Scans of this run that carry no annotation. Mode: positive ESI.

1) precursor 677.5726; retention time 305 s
strong (>30%): 184.0735 185.0762
medium (5-30%): 186.0776
weak (<5%): 659.5358 124.9996

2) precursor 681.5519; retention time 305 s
strong (>30%): 681.5498
medium (5-30%): 622.4790 498.4846 621.3146
weak (<5%): 468.4733 509.1885 565.2462 474.4657 492.4789 679.3629

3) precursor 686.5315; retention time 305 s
strong (>30%): 675.5443 686.5286 638.4492 184.0725
medium (5-30%): 514.4568
weak (<5%): 492.4677 656.9837 676.5445 474.4571

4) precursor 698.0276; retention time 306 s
strong (>30%): 638.4514 514.4584 639.4561
medium (5-30%): 515.4647 698.0292
weak (<5%): 146.9833 492.4834 638.1511

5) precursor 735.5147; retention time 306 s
strong (>30%): 677.5509 735.5171
medium (5-30%): 184.0729 676.5435 697.5270 617.1802 705.5047 185.0774 638.4414
weak (<5%): 514.4634 675.9649 638.4666 714.4532 186.0779 659.5376 676.4659 675.2221 444.2188

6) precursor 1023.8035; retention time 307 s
strong (>30%): 1023.7988 675.5438 697.5204
medium (5-30%): 1005.6603 638.4392 184.0775 519.5009 700.5441 993.6591
weak (<5%): 519.4782 713.4877 698.5235 514.4593 501.4872 184.0644 638.4585

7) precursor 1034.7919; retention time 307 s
strong (>30%): 697.5255 1034.7910
medium (5-30%): 638.4473 514.4587
weak (<5%): 698.5293

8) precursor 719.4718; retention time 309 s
strong (>30%): 184.0728 702.4512 219.1741 719.4771
medium (5-30%): 616.4115 697.5201
weak (<5%): 496.2814 99.0929 681.5471 717.2669 660.4366 638.4516 682.4707

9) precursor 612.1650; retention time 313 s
strong (>30%): 281.0515 612.1628 355.0706 297.0822
medium (5-30%): 595.1386 223.0634 207.0298 373.0809 299.0619 266.9996 371.0967
weak (<5%): 487.0554 457.0107

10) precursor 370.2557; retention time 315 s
strong (>30%): 370.2581
medium (5-30%): 361.2525 162.9462 262.2532 222.0195
weak (<5%): 118.9208 136.9328 325.2940 86.0967 184.0694 355.2499 340.7198 100.1145 242.1347 83.0849 93.0734 173.1297 264.2743

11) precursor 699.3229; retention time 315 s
strong (>30%): 654.4644 682.3866 639.1578 184.0745 654.4303
medium (5-30%): 697.5314 119.0846 682.3671 640.4487 516.4658 638.4402 386.2959 675.5274 120.0882 664.4681

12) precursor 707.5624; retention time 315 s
strong (>30%): 707.5664
medium (5-30%): 648.4926 524.5042
weak (<5%): 494.4914 184.0708 705.2958 500.4744 518.4791 518.5025

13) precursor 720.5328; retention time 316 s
strong (>30%): 621.3470
medium (5-30%): 720.5305
weak (<5%): 518.4960 500.4800 415.1817 100.1130 690.9968

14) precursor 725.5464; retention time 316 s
strong (>30%): 725.5482
medium (5-30%): 666.4744 542.4814
weak (<5%): 665.4673 541.4797 540.4804 184.0744 723.2402

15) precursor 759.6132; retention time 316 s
strong (>30%): 701.5590
medium (5-30%): 184.0735

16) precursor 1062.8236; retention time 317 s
strong (>30%): 723.5394 701.5580 1062.8126
medium (5-30%): 724.5391 184.0711 664.4598
weak (<5%): 540.4688 700.4685 725.5610 697.5243 664.4911

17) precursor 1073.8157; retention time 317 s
strong (>30%): 723.5433 1073.8179
medium (5-30%): 664.4709
weak (<5%): 540.4743 724.5527

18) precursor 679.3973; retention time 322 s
strong (>30%): 184.0727 59.0629
medium (5-30%): 185.0766 186.0758 621.3480
weak (<5%): 619.1832

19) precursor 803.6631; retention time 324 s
strong (>30%): 803.6614
medium (5-30%): 184.0728 744.4628 620.4723 704.5321
weak (<5%): 413.2646 743.4795 785.6329 619.4680 185.0721 772.5195 800.5269 124.9984 519.2800 429.3671 684.4095 801.5103 800.9675

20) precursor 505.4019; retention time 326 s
strong (>30%): 505.4038
medium (5-30%): 59.0634 422.2268
weak (<5%): 271.1213 470.3679

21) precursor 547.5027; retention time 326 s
strong (>30%): 100.1124
medium (5-30%): 101.1168 430.3727
weak (<5%): 413.3244 529.4731 83.0847 83.0935 55.0587

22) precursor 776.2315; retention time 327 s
strong (>30%): 776.2338 371.1019 355.0705
medium (5-30%): 445.1203 429.0886 281.0509 741.1963 341.0178 503.1076 297.0827 223.0635 266.9999 519.1372
weak (<5%): 184.0731 389.1136 415.0367 207.0322 221.0839

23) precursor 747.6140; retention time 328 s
strong (>30%): 689.5591
medium (5-30%): 184.0728 747.6058

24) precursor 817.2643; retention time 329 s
strong (>30%): 817.2550
medium (5-30%): 219.1728 800.5189 179.1075 759.5740 688.3928 59.0639 800.5485 582.3525
weak (<5%): 470.2224 765.0286 754.5257 318.1830 758.4312 220.1783 744.4318 787.0002 765.5102

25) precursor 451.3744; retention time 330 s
strong (>30%): 451.3774 409.3330
medium (5-30%): 352.3557 391.3152 177.0888 373.3126 165.0918 151.0772 321.2466 307.2335 279.1940 179.1066
weak (<5%): 163.0744 191.1095 251.1729 71.0875 265.1820 293.2184

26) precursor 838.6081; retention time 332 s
strong (>30%): 780.5519
medium (5-30%): 184.0735 753.5237

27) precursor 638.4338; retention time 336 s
strong (>30%): 621.3121 638.4293
medium (5-30%): 509.1835 565.2465 88.1135
weak (<5%): 453.1219 279.1154 335.1749 223.0511

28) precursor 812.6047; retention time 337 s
strong (>30%): 754.5355
medium (5-30%): 184.0736 627.5281 752.5099 794.5991

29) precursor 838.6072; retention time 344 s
strong (>30%): 780.5535
medium (5-30%): 838.6042 184.0729

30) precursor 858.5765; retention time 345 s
strong (>30%): 858.5848
medium (5-30%): 757.5492 184.0728 758.5636 800.5737 759.5606
weak (<5%): 713.4810 185.0788 713.5159 757.6002 756.5309 262.0544 633.4597 779.0618 675.4725 756.5618 755.5178 178.1249

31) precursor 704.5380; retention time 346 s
strong (>30%): 184.0731 185.0757
medium (5-30%): 686.5695 125.0001 702.3324
weak (<5%): 86.0981

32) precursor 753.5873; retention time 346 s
strong (>30%): 753.5779 184.0729
medium (5-30%): 725.5545 703.5738 726.5571 704.5770 666.4931 667.4882 542.4908 619.4754
weak (<5%): 543.4949 743.4696 620.4658 726.5936 694.4547 727.5456 726.5292 667.5085

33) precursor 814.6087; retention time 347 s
strong (>30%): 756.5521
medium (5-30%): 814.6044 184.0726

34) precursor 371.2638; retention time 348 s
strong (>30%): 371.2650 362.2661
medium (5-30%): 162.9451 264.2675 222.0210 356.2567
weak (<5%): 129.0538 86.1007 104.1081 184.0686 79.0626 136.9370 239.1422 118.9225 77.0439 118.9141 247.2406 55.0560

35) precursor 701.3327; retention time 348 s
strong (>30%): 184.0736
medium (5-30%): 683.5464

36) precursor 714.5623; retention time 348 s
strong (>30%): 703.5756 573.4904 666.4852 184.0729
medium (5-30%): 542.4905
weak (<5%): 502.4994 520.5120 704.5742

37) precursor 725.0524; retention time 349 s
strong (>30%): 666.4856 542.4913 725.0500
weak (<5%): 146.9782 542.5183 521.5026 520.5190 502.4980

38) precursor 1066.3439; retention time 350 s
strong (>30%): 703.5743 1066.3481 725.5551 704.5773 726.5586
medium (5-30%): 184.0738 666.4873 667.4941
weak (<5%): 542.4880

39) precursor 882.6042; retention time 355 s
strong (>30%): 782.5673 783.5717
medium (5-30%): 184.0731 605.5394 865.5676 604.5377 603.5328
weak (<5%): 822.5193 781.5552 739.5073

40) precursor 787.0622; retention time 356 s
strong (>30%): 787.0524
medium (5-30%): 184.0726
weak (<5%): 185.0769 186.0782 768.5438 767.5477 708.4621 502.3319 623.5081 743.4678 528.5110 766.5358 645.4936 504.3369 524.3188 546.5248 783.5815 729.6016

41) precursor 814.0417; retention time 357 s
strong (>30%): 628.5392 814.0461
medium (5-30%): 756.5492 627.5301 184.0732 629.5473 342.3104 502.3303 341.3079
weak (<5%): 804.5662 754.5073 763.4705 375.2715 503.3325

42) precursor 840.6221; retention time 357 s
strong (>30%): 782.5701
medium (5-30%): 840.6129 184.0730

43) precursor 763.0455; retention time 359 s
strong (>30%): 763.0474
medium (5-30%): 184.0729 502.3221 744.5381
weak (<5%): 621.4807 704.5877 579.4809 501.3220 622.4773 479.3289 528.5173 125.0036 478.3359 703.4736 621.5005

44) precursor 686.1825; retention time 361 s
strong (>30%): 686.1854 355.0709 371.1028
medium (5-30%): 281.0518 429.0933 223.0650 297.0853 267.0016 341.0188
weak (<5%): 207.0333 373.0807 669.1635 447.1063 265.0191 445.1283

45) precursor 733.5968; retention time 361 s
strong (>30%): 184.0734 185.0764
medium (5-30%): 731.2136
weak (<5%): 125.0004

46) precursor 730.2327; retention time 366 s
strong (>30%): 184.0737
medium (5-30%): 185.0763
weak (<5%): 712.5814 124.9998

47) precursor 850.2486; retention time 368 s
strong (>30%): 850.2513 355.0707
medium (5-30%): 371.1013 429.0902 445.1216 341.0197 815.2195 281.0511 503.1059
weak (<5%): 266.9985 519.1442 223.0629 577.1339 815.1880 184.0726 806.5617 297.0793 415.0267

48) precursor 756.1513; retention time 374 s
strong (>30%): 184.0721
weak (<5%): 185.0756

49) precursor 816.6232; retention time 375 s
strong (>30%): 758.5709
medium (5-30%): 816.6220 184.0733

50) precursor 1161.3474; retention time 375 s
strong (>30%): 1161.3417 758.5699 780.5499 782.5684 781.5556 805.5602 759.5739
medium (5-30%): 806.5666 804.5460 184.0715 784.5806 783.5848 760.5839 783.5615 721.4915 770.5657
weak (<5%): 597.4976 621.4550

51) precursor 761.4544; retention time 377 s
strong (>30%): 184.0731 185.0760 186.0775
weak (<5%): 187.0799 759.1455 124.9995

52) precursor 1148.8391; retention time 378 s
strong (>30%): 780.5522 758.5681 1148.8398 781.5543 759.5734
medium (5-30%): 184.0729 808.5824 721.4855 597.4860
weak (<5%): 722.4797 598.4809 721.4564 809.5945 760.5753 784.5742

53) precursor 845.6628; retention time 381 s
strong (>30%): 758.5674
medium (5-30%): 845.6601 787.5928 184.0728 611.5427 828.5266
weak (<5%): 120.0207 746.5699 560.2489 786.5874

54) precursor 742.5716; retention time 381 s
strong (>30%): 742.5616 601.5099
medium (5-30%): 184.0733 600.5074
weak (<5%): 599.5053 314.2763 313.2741 315.2800

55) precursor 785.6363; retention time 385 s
strong (>30%): 184.0727 185.0751
medium (5-30%): 783.0802 125.0001
weak (<5%): 86.0979 184.9616 497.3432 602.5212

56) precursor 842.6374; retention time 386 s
strong (>30%): 784.5849
medium (5-30%): 842.6342 184.0732

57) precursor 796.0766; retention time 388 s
strong (>30%): 785.5849 784.5833 184.0729
medium (5-30%): 796.0702 623.4971 747.4955 748.4930 766.5714 624.5020
weak (<5%): 185.0769 528.3464 125.0007 186.0784 601.5104 146.9800

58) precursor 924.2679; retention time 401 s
strong (>30%): 924.2733
medium (5-30%): 355.0706 429.0932 371.1025 445.1205 889.2294 341.0147 281.0526
weak (<5%): 266.9978 519.1330 503.1097 223.0638 415.0506 463.1380 889.2732 651.1437 577.1146 415.0288

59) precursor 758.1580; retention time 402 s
strong (>30%): 184.0735
weak (<5%): 124.9993 185.0783

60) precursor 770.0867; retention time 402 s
strong (>30%): 761.5889 184.0737 760.5880 762.5936
medium (5-30%): 185.0765
weak (<5%): 628.5366

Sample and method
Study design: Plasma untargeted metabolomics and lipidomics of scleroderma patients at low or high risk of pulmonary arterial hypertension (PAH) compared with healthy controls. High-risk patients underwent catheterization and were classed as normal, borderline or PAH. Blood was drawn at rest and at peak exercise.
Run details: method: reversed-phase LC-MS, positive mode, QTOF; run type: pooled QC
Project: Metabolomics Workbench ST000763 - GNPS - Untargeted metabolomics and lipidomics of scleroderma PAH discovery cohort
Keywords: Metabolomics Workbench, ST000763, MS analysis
